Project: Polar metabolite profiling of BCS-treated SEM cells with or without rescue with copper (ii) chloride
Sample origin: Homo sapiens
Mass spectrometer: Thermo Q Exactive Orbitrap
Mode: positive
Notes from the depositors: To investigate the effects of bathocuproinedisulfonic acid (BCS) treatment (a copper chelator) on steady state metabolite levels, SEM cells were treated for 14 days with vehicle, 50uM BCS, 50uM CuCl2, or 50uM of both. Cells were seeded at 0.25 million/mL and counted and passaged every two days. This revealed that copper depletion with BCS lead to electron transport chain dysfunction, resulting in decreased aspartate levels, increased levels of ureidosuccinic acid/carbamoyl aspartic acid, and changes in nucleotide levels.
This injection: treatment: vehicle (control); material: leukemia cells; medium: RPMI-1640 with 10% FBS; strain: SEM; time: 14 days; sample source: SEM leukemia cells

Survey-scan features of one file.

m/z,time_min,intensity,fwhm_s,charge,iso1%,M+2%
87.399,1.87,3.4e6,15,-,-,-
772.613,1.87,2.8e6,16,1,48,-
756.545,1.87,2.8e6,13,1,39,-
87.623,1.87,2.4e6,12,-,-,-
84.620,1.87,2.4e6,13,-,-,-
766.566,1.87,2.2e6,12,1,51,-
800.609,1.87,2.2e6,15,1,51,-
81.394,1.87,2.2e6,12,-,-,-
822.630,1.87,2.0e6,12,1,47,25
425.009,1.87,1.6e6,10,-,-,-
798.592,1.87,1.3e6,15,1,53,-
692.552,1.87,1.2e6,13,1,50,-
184.073,1.87,1.2e6,20,-,-,-
720.547,1.87,1.1e6,12,1,42,-
749.615,1.87,1.1e6,19,-,-,-
690.535,1.87,1.1e6,13,1,50,-
81.505,1.87,9.6e5,12,-,-,-
87.397,1.87,7.9e5,15,-,-,-
393.285,1.90,5.7e7,9,1,23,4
163.075,1.90,3.1e7,15,1,11,-
376.258,1.90,2.5e7,9,1,24,3
434.311,1.90,1.3e7,9,1,24,-
343.152,1.90,1.2e7,10,1,19,4
706.532,1.90,7.5e6,13,1,50,12
360.179,1.90,6.3e6,10,1,21,-
352.159,1.90,3.2e6,9,1,16,-
774.629,1.90,2.8e6,16,1,53,15
704.518,1.90,1.8e6,13,1,54,-
716.553,1.90,1.6e6,15,1,61,-
401.205,1.90,1.6e6,10,-,-,-
84.507,1.90,1.1e6,16,-,-,-
87.734,1.90,1.1e6,13,-,-,-
321.241,1.90,1.1e6,10,-,-,-
275.112,1.90,9.5e5,7,-,-,-
678.499,1.90,9.3e5,10,1,40,-
730.569,1.90,9.2e5,15,1,44,-
118.065,1.92,6.5e6,13,1,10,-
311.184,1.92,6.3e6,9,1,19,8
373.174,1.92,3.4e6,12,1,22,-
319.225,1.92,1.7e6,13,1,28,-
329.004,1.92,1.4e6,12,-,-,-
327.007,1.92,1.2e6,15,-,-,-
279.158,1.92,9.1e5,22,-,-,-
78.174,1.92,7.9e5,6,-,-,-
149.060,1.94,2.0e8,10,1,0,-
315.122,1.94,6.5e7,10,1,19,2
332.148,1.94,5.4e7,10,1,20,3
150.063,1.94,2.3e7,9,1,3,-
105.033,1.94,5.2e6,10,1,9,-
77.038,1.94,1.4e6,9,-,-,-
530.287,1.94,8.9e5,9,-,-,-
701.552,1.97,2.5e6,12,1,45,-
205.158,1.97,1.5e6,12,-,-,-
265.179,1.97,1.1e6,12,-,-,-
171.138,1.97,1.1e6,15,-,-,-
301.215,1.97,1.0e6,16,-,-,-
335.221,1.97,8.3e5,15,-,-,-
303.231,1.97,8.2e5,13,-,-,-
703.568,1.99,1.7e7,16,1,44,11
239.128,1.99,7.1e6,10,1,15,-
470.067,1.99,2.8e6,15,-,-,-
260.164,1.99,2.2e6,12,1,16,-
862.619,1.99,1.5e6,20,1,49,-
675.536,1.99,1.2e6,13,1,42,-
191.164,1.99,9.6e5,9,-,-,-
316.210,1.99,8.7e5,10,-,-,-
263.164,1.99,8.1e5,10,-,-,-
209.059,1.99,8.0e5,9,-,-,-
228.195,2.02,7.9e6,13,1,13,-
348.063,2.02,7.8e6,9,1,15,-
358.367,2.02,2.0e6,13,1,21,-
813.676,2.02,1.3e6,24,1,56,-
264.078,2.04,6.6e6,9,1,17,32
378.986,2.04,1.4e6,10,-,-,-
309.226,2.04,1.3e6,9,-,-,-
317.210,2.04,1.3e6,13,1,17,-
209.153,2.04,8.0e5,15,-,-,-
335.105,2.07,2.0e7,7,1,15,4
160.043,2.07,1.5e7,7,1,6,4
176.070,2.07,7.4e6,7,1,10,-
217.107,2.07,1.4e6,7,-,-,-
356.013,2.07,9.8e5,10,-,-,-
352.131,2.07,8.2e5,7,-,-,-
211.096,2.09,9.1e6,9,1,12,-
251.185,2.09,3.6e6,9,1,12,-
524.370,2.09,3.4e6,10,1,33,-
163.133,2.09,1.7e6,7,-,-,-
393.158,2.09,1.5e6,9,-,-,-
522.355,2.09,1.3e6,10,1,36,-
357.087,2.09,9.9e5,9,-,-,-
496.339,2.12,2.1e6,10,1,30,-
392.169,2.12,1.2e6,10,-,-,-
233.081,2.12,1.2e6,10,-,-,-
250.063,2.12,1.2e6,9,-,-,-
520.332,2.14,7.9e5,7,-,-,-
476.305,2.17,1.1e6,9,-,-,-
237.169,2.17,1.1e6,9,-,-,-
216.196,2.17,8.6e5,9,-,-,-
226.180,2.19,9.3e6,9,1,13,-
244.190,2.19,5.7e6,9,1,14,-
432.278,2.19,1.2e6,10,1,22,-
236.047,2.22,9.8e5,9,-,-,-
459.067,2.24,1.2e7,9,1,24,7
388.253,2.24,3.1e6,6,1,15,-
193.143,2.24,2.0e6,9,1,10,-
517.120,2.24,1.0e6,7,-,-,-
207.149,2.24,1.0e6,9,-,-,-
135.101,2.26,5.7e6,7,1,7,-
206.092,2.26,3.5e6,7,1,10,-
344.226,2.26,3.2e6,7,-,-,-
212.164,2.29,1.2e6,7,-,-,-
249.134,2.29,1.1e6,7,-,-,-
222.031,2.31,4.4e6,6,1,10,33
300.201,2.31,2.7e6,6,-,-,-
283.174,2.31,1.9e6,6,-,-,-
427.094,2.31,1.6e6,6,1,22,-
251.175,2.31,1.4e6,7,-,-,-
172.133,2.31,9.4e5,18,-,-,-
239.066,2.34,2.8e7,6,1,11,1
192.159,2.34,2.0e7,7,1,10,-
239.149,2.34,1.0e7,6,1,10,2
445.051,2.34,3.0e6,6,-,-,-
256.175,2.34,2.4e6,4,-,-,-
195.076,2.34,2.3e6,6,-,-,-
302.195,2.34,1.8e6,6,-,-,-
336.064,2.34,1.4e6,6,-,-,-
137.060,2.34,1.2e6,24,-,-,-
149.071,2.34,1.1e6,7,-,-,-
154.050,2.34,1.1e6,6,-,-,-
198.149,2.34,1.1e6,6,-,-,-
365.007,2.34,1.1e6,4,-,-,-
174.149,2.34,9.4e5,7,-,-,-
151.086,2.34,8.4e5,7,-,-,-
137.071,2.36,1.4e6,12,-,-,-
431.035,2.36,1.4e6,7,1,19,-
195.123,2.39,1.8e7,13,1,9,2
212.149,2.39,1.1e6,12,-,-,-
114.091,2.51,5.4e6,17,1,7,-
139.087,2.51,1.2e6,15,-,-,-
167.081,2.56,5.2e6,27,1,9,-
127.039,2.64,4.2e6,14,1,6,-
256.081,2.64,1.3e6,12,1,10,-
138.091,2.66,3.3e6,12,1,9,-
125.071,2.71,1.7e6,18,1,7,-
151.096,2.74,9.7e6,15,1,7,-
168.123,2.74,2.8e6,17,1,6,-
171.076,2.74,2.2e6,17,1,8,-
124.063,2.79,1.8e6,14,1,7,-
366.074,2.79,8.1e5,30,1,16,-
155.081,2.81,3.6e6,9,-,-,-
253.104,2.84,9.7e5,107,-,-,-
431.035,2.84,9.2e5,20,1,24,-
111.055,2.89,1.3e6,9,-,-,-
227.066,2.89,1.0e6,18,1,12,-
155.081,2.92,1.1e7,6,-,-,-
197.044,2.92,5.1e6,17,1,9,-
169.097,2.92,3.0e6,14,1,8,-
213.087,2.92,1.8e6,14,-,-,-
96.044,2.92,1.6e6,9,-,-,-
265.070,2.92,9.3e5,12,1,15,-
132.065,2.94,1.3e6,9,-,-,-
102.055,2.97,5.0e6,11,1,4,-
118.050,2.97,3.5e6,9,1,4,-
417.019,2.97,3.0e6,18,1,23,9
137.071,2.97,1.7e6,15,1,7,-
153.066,2.97,9.3e5,12,-,-,-
183.076,2.97,8.4e5,11,-,-,-
74.060,2.97,8.2e5,14,-,-,-
201.087,2.99,2.9e6,11,1,9,-
202.180,2.99,1.2e6,20,1,13,-
84.044,2.99,1.1e6,11,-,-,-
156.085,2.99,1.1e6,12,1,8,-
83.060,3.04,1.6e6,17,1,5,-
123.055,3.07,3.2e6,15,1,7,-
88.112,3.09,8.2e5,108,-,-,-
172.060,3.12,2.4e6,6,-,-,-
172.060,3.22,3.3e6,9,1,8,-
156.065,3.22,9.8e5,18,-,-,-
242.066,3.26,1.5e6,13,1,10,-
136.087,3.29,1.5e6,31,1,9,-
166.097,3.34,2.0e7,28,1,9,-
243.112,3.34,9.2e5,12,-,-,-
113.071,3.36,2.8e6,13,-,-,-
311.073,3.41,9.8e5,18,-,-,-
141.066,3.44,3.3e6,27,1,9,-
594.040,3.44,1.1e6,22,1,31,14
289.091,3.49,5.2e6,18,1,14,2
127.039,3.49,5.1e6,19,1,6,-
149.071,3.49,3.0e6,29,-,-,-
482.904,3.51,1.0e6,38,-,-,-
101.071,3.53,1.5e7,16,1,4,-
878.870,3.53,3.2e6,22,1,37,33
167.081,3.53,2.6e6,19,1,11,-
111.055,3.53,8.0e5,13,-,-,-
185.092,3.56,2.8e7,19,1,9,1
170.081,3.58,6.0e6,15,1,8,-
466.906,3.58,3.9e6,29,1,18,21
873.915,3.58,3.6e6,23,1,37,33
125.071,3.58,9.0e5,34,-,-,-
217.070,3.58,8.6e5,28,-,-,-
